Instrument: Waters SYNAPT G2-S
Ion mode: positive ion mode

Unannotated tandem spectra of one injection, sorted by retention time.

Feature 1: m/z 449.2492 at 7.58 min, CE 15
449.2505	100
431.2389	38
276.9871	13
347.1423	12
409.9162	7
375.1721	4
375.9001	3
293.2221	3
308.1179	3
388.2062	3

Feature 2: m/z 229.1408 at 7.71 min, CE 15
211.0998	100
212.2363	74
148.0857	67
159.0520	65
124.0768	57
132.0827	52
124.0879	48
229.1375	48
151.0417	28

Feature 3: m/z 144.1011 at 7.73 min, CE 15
105.0698	100
144.1005	82
132.0820	66
103.9580	28

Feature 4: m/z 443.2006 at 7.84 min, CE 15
166.0813	100
245.1865	69
273.1746	52
217.1570	48
320.0704	45
274.1888	42
398.2634	39
429.2357	35
173.0945	32
165.1765	31

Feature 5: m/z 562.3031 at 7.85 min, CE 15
562.3043	100
281.1535	55
197.1292	49
154.0243	41
293.1698	40
300.0120	36
459.1703	35
136.9106	32
551.2881	32
431.8585	29

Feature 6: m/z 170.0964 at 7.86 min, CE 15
126.9951	100
170.0942	70
124.0768	54
155.0602	41

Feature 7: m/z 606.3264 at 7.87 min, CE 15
606.3212	100
192.0550	38
263.8051	29
334.3099	28
299.0740	26
323.9358	25
493.2542	23
289.1493	21
374.7236	21
384.8510	21

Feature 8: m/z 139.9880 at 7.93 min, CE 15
100.9544	100

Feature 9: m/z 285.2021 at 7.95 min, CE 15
252.0787	100
279.3483	90
269.7829	86
103.1022	82
257.9732	82
119.0142	80
246.7900	80
254.9705	78
127.0826	70
123.0801	64

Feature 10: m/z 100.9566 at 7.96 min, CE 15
101.1412	100

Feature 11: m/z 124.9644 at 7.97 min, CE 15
121.0804	100
105.3154	91

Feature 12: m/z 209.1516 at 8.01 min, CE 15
168.1371	100
131.0290	74
125.9701	68
142.0681	63
142.0443	55
139.1224	39
100.9488	37

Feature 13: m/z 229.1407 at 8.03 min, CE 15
229.1385	100
171.0067	92
105.9410	90
175.1070	79
140.1822	76
108.0423	74
229.1432	67
175.9003	59
119.1167	55
191.8036	50

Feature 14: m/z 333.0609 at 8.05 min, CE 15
122.8930	100
190.0220	100
211.1750	85
123.0778	78
302.0825	61
151.8099	54
186.9146	54
212.0313	51
202.8405	51
293.9558	49

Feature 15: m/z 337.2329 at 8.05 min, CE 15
337.2370	100
129.0561	48
137.0613	31
189.9969	28
322.9758	24
182.1039	18
187.0058	16
215.1268	15
226.9928	15

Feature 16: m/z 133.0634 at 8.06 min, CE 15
117.0553	100
130.0580	100

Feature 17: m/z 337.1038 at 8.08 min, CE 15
133.1061	100
332.1863	96
288.2443	74
323.9333	63
258.0545	62
170.0427	57
212.9743	57
297.7688	51
171.1127	50
312.8243	50

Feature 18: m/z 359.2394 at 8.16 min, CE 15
359.2384	100
198.0816	2
108.1377	2
181.0659	2
269.9655	2
335.0746	2
166.1881	2
155.1845	2
284.7808	2
305.9255	2

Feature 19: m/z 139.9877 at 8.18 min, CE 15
105.3262	100
102.9537	77
115.0564	69

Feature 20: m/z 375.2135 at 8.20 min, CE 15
335.1531	100
297.6962	96
366.6923	80
184.8939	67
370.2689	46
236.8240	43
283.1088	39
292.1134	33
293.1382	28
356.1098	28

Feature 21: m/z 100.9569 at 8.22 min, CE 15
100.1558	100
100.9840	93

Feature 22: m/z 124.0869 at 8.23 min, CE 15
124.0887	100

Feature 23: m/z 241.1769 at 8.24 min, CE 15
125.0946	100
126.0671	97
202.1221	74
172.8618	66
162.0009	43
144.0920	40

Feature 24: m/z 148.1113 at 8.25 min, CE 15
132.0817	100
115.7743	32
121.3142	26
127.9176	22

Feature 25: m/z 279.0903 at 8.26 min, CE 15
201.0471	100
220.1815	52
199.0269	36
279.0897	36
128.0635	33
134.0963	27
201.0395	24
138.9418	21
171.1018	20
224.0102	20

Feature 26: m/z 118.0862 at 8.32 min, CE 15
103.9050	100

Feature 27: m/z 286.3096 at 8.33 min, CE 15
128.0665	100
244.2062	89
135.0470	63
174.1357	63
149.0614	53
185.0947	50
189.1143	47
193.9142	47
107.0889	45
143.0714	45

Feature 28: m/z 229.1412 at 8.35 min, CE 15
229.1421	100
100.0748	26
105.8579	25
139.9288	25
209.0576	24
214.1039	24
202.1288	22
212.1493	20
156.8485	20
132.9902	18

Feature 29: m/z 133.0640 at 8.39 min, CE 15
118.0601	100
124.9675	62
105.0715	49

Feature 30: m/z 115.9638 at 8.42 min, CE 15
115.0556	100

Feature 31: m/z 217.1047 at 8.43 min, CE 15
188.9656	100
177.0887	78
137.0613	73
173.7959	73
177.1854	63
164.0799	61
123.0415	57
142.0672	55
161.0971	51
144.0645	45

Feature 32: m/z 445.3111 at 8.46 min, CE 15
445.3117	100
172.1299	34
316.2464	23
403.1929	18
349.0327	18
229.0319	17
245.1046	15

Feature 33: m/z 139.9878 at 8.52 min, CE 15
116.9735	100
109.2342	75
117.9789	68

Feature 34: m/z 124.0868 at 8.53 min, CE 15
124.0881	100
100.8033	53

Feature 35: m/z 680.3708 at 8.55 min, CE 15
340.9247	100
680.3769	92
616.0886	75
210.8015	73
344.2428	73
392.4643	68
420.3253	67
119.9148	64
564.2707	61
351.9739	60

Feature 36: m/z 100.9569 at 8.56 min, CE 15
100.7064	100

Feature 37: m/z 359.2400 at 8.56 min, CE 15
268.2958	100
359.2352	51
269.2971	48
268.3040	25
122.8718	19
321.0999	18
333.7059	16
174.0246	12
300.1091	12
299.7146	10

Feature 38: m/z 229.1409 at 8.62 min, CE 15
229.1402	100
200.1529	44
196.9648	30
197.8688	30
114.9627	27
168.9998	25
212.2448	25
146.8321	23
113.9806	21
124.0999	21

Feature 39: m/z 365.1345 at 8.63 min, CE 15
365.1321	100
140.0704	14
255.7369	13
308.3422	12
311.3376	9
328.9843	9
243.1038	8
244.0998	8
263.8410	8
342.8174	8

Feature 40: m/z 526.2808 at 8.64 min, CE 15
405.8473	100
283.1746	80
362.7069	78
481.1594	75
405.2314	64
526.2815	54
115.9264	47
497.3621	44
247.9494	42
523.8859	42

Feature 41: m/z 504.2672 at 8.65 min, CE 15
385.0300	100
389.0309	91
298.9235	82
485.2867	79
330.8740	65
302.8775	59
198.9734	50
229.1414	47
311.0745	47
318.6589	41

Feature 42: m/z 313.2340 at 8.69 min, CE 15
149.0247	100
127.0488	81
149.0202	77
313.2332	68
178.9676	67
106.0647	60
196.9759	60
231.1406	60
172.0755	60
156.0782	53

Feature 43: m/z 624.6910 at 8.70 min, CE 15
624.6905	100
494.3315	94
225.1291	91
549.2332	81
399.4315	71
432.9072	68
306.7615	66
417.2061	63
421.2344	61
499.8634	58

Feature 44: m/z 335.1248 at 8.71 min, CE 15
320.1921	100
207.9020	43
335.1216	42
179.0395	30
195.1348	26
275.9473	26
209.9142	24
118.8737	24
236.8135	20
169.9491	19

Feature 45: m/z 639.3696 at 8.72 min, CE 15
639.3650	100
472.9392	68
633.6672	58
332.1743	46
483.9503	44
516.9426	44
570.8093	44
609.8559	44
267.9250	44
284.8216	39

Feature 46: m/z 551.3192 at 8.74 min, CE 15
551.3160	100
472.1220	15
315.9307	14
272.7390	14
406.4509	14
513.8987	13
114.1519	12
138.8822	12
322.7849	10
273.1635	10

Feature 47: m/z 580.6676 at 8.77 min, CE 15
302.1436	100
559.8823	95
229.9386	91
245.1171	91
297.2771	91
185.8884	86
194.8284	82
332.8233	77
398.8729	73
251.9831	68

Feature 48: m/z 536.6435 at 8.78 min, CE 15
536.6425	100
358.1822	28
384.7573	28
359.2499	26
407.7976	23
316.2208	22
487.2669	20
388.8009	17
529.6915	17
291.0215	16

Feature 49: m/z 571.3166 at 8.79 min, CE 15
236.9717	100
436.7440	89
453.9529	86
188.9566	72
366.2629	56
527.2440	53
298.8598	47
467.7048	44
526.2455	44
395.2712	39

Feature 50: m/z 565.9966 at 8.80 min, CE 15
565.9897	100
275.8698	62
231.0541	48
533.1480	34
430.8463	25
463.2477	23
498.3536	23
377.8501	21
434.6625	20
434.6860	19

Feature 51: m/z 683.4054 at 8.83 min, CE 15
683.4038	100
519.6685	6
580.0187	6
419.2811	5
310.1970	5
405.3664	5
129.9109	5
251.2331	5
600.3940	5
675.4014	5

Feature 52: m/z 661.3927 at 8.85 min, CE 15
661.3926	100
354.1902	11
622.8668	11
120.9872	10
486.3812	7
507.6921	7
272.0439	6
454.0088	6
497.8838	6
156.9888	6

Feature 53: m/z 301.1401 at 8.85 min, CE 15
131.0600	100
148.9713	69
184.8915	69
201.0449	62
220.1110	62
157.8663	59
289.2166	57
149.1371	52
223.0405	43
289.2812	40

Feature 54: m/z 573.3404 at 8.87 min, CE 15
573.3356	100
233.1151	10
561.2796	8
429.0117	8
197.1905	7
236.1801	7
545.6724	7
412.6519	7
567.4852	7
333.7953	7

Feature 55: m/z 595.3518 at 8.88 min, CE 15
595.3546	100
280.0632	10
563.4891	9
579.8430	9
520.7287	9
328.0248	8
322.7938	7
455.9525	7
460.1829	7
147.0468	6

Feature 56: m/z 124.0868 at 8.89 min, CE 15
124.0765	100
124.0842	95

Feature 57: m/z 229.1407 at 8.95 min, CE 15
151.0433	100
186.9415	74
216.0902	71
201.1150	66
188.7785	59
158.0750	44
204.8755	44
144.8858	43
186.2044	41
225.2244	39

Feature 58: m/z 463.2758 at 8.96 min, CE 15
441.8014	100
100.8657	98
291.0986	93
348.1872	79
325.2873	72
437.7325	70
446.1282	70
164.9266	65
186.9214	65
337.3776	65

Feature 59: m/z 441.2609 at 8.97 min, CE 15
373.1819	100
423.3890	80
292.1366	75
376.1412	67
435.9418	65
200.8625	58
356.7914	55
292.6795	52
385.1653	50
207.0363	50

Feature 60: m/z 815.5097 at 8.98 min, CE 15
815.5162	100
815.4978	96
393.1574	15
275.7460	15
781.3422	14
752.4420	8
543.2315	7
399.8028	7
466.3525	7
414.3848	6

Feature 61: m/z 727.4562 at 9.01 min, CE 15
727.4611	100
470.8138	7
361.8199	7
346.3336	7
277.7322	6
665.9826	5
642.8409	4
458.9938	4
641.3516	4
408.0903	4

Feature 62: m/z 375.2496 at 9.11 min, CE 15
337.1808	100
337.8723	74
223.0976	72
195.9395	65
366.3264	65
304.1645	46
375.2491	43
211.0375	41
162.8672	34
228.2505	30

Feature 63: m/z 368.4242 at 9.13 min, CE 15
368.4291	100
341.0901	39
206.1191	29
309.1780	24
211.9753	22
172.1101	15
307.2170	15
346.7146	15
270.3326	14
211.9409	9

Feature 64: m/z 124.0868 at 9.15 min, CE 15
124.0878	100
124.0844	53
106.0945	36
107.9368	34

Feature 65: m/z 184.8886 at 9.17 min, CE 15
171.1051	100
143.0721	68

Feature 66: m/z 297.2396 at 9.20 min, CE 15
162.1518	100
247.1551	97
170.9125	90
156.9532	63
214.9919	62
295.1452	54
267.3064	53
264.0842	51
232.8982	49
278.2357	49

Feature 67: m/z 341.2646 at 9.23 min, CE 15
341.2633	100
260.0632	19
301.0695	19
239.1296	13
213.0160	12
196.9726	11

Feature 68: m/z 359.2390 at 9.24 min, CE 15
359.2384	100
165.0895	41
186.1172	27
149.1052	25
344.8448	25
268.2967	24
303.1856	23
235.0986	20
357.6676	15

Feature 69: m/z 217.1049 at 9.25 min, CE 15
135.9240	100
150.0378	100
163.1819	97
118.0695	70

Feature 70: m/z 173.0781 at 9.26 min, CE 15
133.0634	100
158.0995	100
132.0558	90
132.0678	90

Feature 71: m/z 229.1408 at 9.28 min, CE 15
206.1840	100
213.2473	66
179.1309	58
179.0746	52
112.8729	50
225.1095	47
229.1407	45
178.9267	42
225.2165	42
179.0385	39

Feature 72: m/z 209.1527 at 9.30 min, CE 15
137.0942	100
209.1551	90
145.0762	42
147.0457	40
124.0496	40
123.1154	39
179.1096	33
153.0627	28
176.9336	28
209.1493	24

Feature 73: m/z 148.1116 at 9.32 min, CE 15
133.0891	100
133.0825	77

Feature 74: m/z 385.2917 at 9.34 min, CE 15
385.2912	100
183.0564	5
340.2175	4
216.2676	3
320.7809	2
332.9528	2
353.1753	2
354.0477	2
320.9980	2
321.3966	2

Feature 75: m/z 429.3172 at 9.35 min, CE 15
429.3156	100
187.0598	5
345.2750	5
299.8308	4
337.7144	4
424.0257	4
311.0829	3
352.8842	2
268.1151	2
311.2943	2

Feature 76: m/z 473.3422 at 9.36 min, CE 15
473.3423	100
423.9256	54
184.8914	31
359.4277	28
280.9984	27
370.9935	27
280.9582	21
156.0981	20
177.8307	20
361.1474	19

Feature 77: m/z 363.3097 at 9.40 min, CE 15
310.1213	100
338.2371	91
113.0004	44
233.0149	37

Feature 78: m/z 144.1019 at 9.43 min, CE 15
107.0625	100
144.1039	69
102.0531	20

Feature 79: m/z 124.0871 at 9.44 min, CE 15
124.0882	100

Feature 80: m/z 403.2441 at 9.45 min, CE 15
188.0287	100
145.1005	73
136.1187	59
223.0159	52
403.2404	50
288.1432	50
200.8595	48
315.9630	48
397.1313	48
194.9585	34

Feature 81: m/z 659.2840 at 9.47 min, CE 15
231.7765	100
437.3679	87
150.9979	81
111.8842	77
368.0183	76
435.3899	71
449.6555	71
553.8273	68
464.9709	61
659.2796	61

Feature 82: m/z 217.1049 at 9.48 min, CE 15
207.0488	100
109.0626	95
200.7654	95
128.0640	92
150.0379	62
124.1013	58
134.0673	58
170.0958	55
121.0640	50
124.0536	43

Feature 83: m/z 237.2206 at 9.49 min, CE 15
170.0981	100
187.1945	81
137.0618	78
200.0815	70
124.1509	35
135.0853	30

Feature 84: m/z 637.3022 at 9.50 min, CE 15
311.2216	100
208.0352	89
351.1028	84
143.0588	81
464.5655	81
565.6837	78
103.1156	70
131.0867	70
186.9028	69
267.9713	68

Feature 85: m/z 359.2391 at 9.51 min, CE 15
359.2443	100
332.7687	33
221.0890	29
157.1282	28
273.2865	22
196.1311	20
321.1821	19
217.0509	19
166.1242	18
203.0005	16

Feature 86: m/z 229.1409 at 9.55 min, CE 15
229.1423	100
192.1350	94
193.0844	79
145.0289	70
146.9779	70
115.0354	66
139.9025	60
209.8826	57
149.9923	51
145.0632	51

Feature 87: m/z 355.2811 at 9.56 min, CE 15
355.2820	100
256.0355	10
258.7878	10
112.8956	9
267.2707	9
226.2841	9
269.1133	6
328.3315	6
276.8931	6
335.8910	6

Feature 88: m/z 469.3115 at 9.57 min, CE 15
214.7482	100
469.3154	43
281.1418	38
350.0294	30
453.8611	26
107.0881	25
248.1321	25
275.1428	25
429.0744	22
216.8355	22

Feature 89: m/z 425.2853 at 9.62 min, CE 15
425.2861	100
329.6745	48
290.8888	35
184.7769	31
211.9365	30
206.2290	23
325.1450	23
392.1154	19
193.0815	18
312.2575	18

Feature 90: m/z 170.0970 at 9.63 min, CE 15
129.0679	100
157.0641	89
170.0945	81

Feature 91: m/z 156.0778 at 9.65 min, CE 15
110.0693	100
154.1729	84
156.0810	84

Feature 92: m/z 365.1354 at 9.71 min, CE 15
348.2952	100
184.8937	37
240.1091	37
327.2232	32
185.1311	25

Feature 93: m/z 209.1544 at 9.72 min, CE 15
109.1014	100
193.1268	74
194.1274	67
139.0770	60
196.0077	50
167.1076	47

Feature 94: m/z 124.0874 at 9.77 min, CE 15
124.0861	100
123.0925	89

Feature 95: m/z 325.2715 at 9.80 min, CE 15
321.9608	100
241.0822	90
240.1695	88
186.2201	66
146.0958	61
192.1182	54
293.7644	53
103.8884	51
134.0453	49
194.1007	49

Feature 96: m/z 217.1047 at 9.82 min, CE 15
100.0365	100
159.0933	100
176.1473	78
147.0106	68
131.0742	68
157.1009	64
179.1067	64
203.1167	64
141.0734	61
156.0819	61

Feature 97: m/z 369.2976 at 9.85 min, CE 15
369.2992	100
135.0016	17
355.7909	14
105.0689	12
268.2646	11
124.9247	10

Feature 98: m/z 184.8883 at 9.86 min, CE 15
168.0813	100
144.0586	85
158.0708	82

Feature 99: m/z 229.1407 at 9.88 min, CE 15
229.1426	100
222.8559	53
223.0621	52
151.0386	44
132.9490	38
184.0099	32
223.1637	32
193.8930	29
131.0591	28
157.8689	28

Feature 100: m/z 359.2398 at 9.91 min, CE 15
359.2345	100
359.2449	35
232.8481	33
191.0282	31
252.0528	20
234.9807	20
142.0773	19
213.0251	19
350.0323	19
233.0499	14

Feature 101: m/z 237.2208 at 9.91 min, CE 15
136.0934	100
179.1062	61
182.0714	61
121.1013	58
169.9861	57
181.0876	48

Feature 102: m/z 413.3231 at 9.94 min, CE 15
413.3238	100
335.7135	15
167.9017	10
252.8498	10
289.7631	8
161.0954	8
329.2578	7
360.7094	7
255.2503	6
309.9008	6

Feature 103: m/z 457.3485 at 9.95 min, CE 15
457.3438	100
457.3514	39
427.1813	29
216.8385	29
452.1882	23
244.9677	22
450.1562	22
247.1104	21
425.3158	17
357.8510	16

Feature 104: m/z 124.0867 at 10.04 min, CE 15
112.3495	100

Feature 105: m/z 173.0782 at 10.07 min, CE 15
165.9552	100
113.9687	69
160.8012	69
115.1080	66
160.9482	66
166.0679	62
122.9153	56
103.0312	56
160.8668	53
163.8671	53

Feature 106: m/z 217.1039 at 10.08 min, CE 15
155.0703	100
131.0732	97
198.8105	87
139.0771	74
155.9092	61
195.0295	55
121.0651	52
139.1747	52
160.9865	48

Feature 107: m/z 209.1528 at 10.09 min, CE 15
152.0172	100
137.0605	96
193.1237	92
186.9146	85
209.1514	77
200.0127	65
179.1047	58
170.0928	54

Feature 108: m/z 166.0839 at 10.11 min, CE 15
150.0257	100

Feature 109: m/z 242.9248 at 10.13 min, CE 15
147.0883	100
149.9382	92
157.1008	67
135.0915	65
117.0561	63
230.0748	63
144.9914	62
156.0943	62
122.9492	56
200.8500	54

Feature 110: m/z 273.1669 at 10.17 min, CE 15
134.0576	100
110.9721	73
194.9527	67
216.1173	67
258.0088	67
178.1439	57
179.0990	57
240.1362	53
226.0615	50

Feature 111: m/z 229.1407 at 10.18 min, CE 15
122.9978	100
151.0378	97
112.9328	95
132.9700	89
186.1028	87
158.1700	84
157.1036	78
188.1178	73
197.0906	70
107.8956	65

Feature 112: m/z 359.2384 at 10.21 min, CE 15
359.2405	100
109.0991	30
310.7087	28
326.9029	28
112.8940	25
253.8434	25
119.0833	22
238.2235	22
185.8864	18

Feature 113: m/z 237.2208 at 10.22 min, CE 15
152.0470	100
221.8130	91
209.2209	75
111.0803	52
177.0394	47
196.1131	44

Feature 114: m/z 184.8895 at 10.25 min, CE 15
156.0822	100
170.2568	82
167.0967	75

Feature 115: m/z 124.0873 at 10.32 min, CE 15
123.0940	100
124.0860	96

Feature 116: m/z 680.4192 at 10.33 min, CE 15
488.7771	100
505.3482	87
190.9129	84
394.7913	82
410.8847	71
349.0274	61
380.1537	47
636.9197	47
496.9664	45
393.2054	42

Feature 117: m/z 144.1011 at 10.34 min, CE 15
144.1007	100
117.0591	95

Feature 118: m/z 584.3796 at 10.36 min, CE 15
584.3773	100
497.0294	12
296.1496	12
363.0654	10
172.9401	10
156.9876	8
193.8412	8
235.1080	7
517.9868	7
434.6639	7
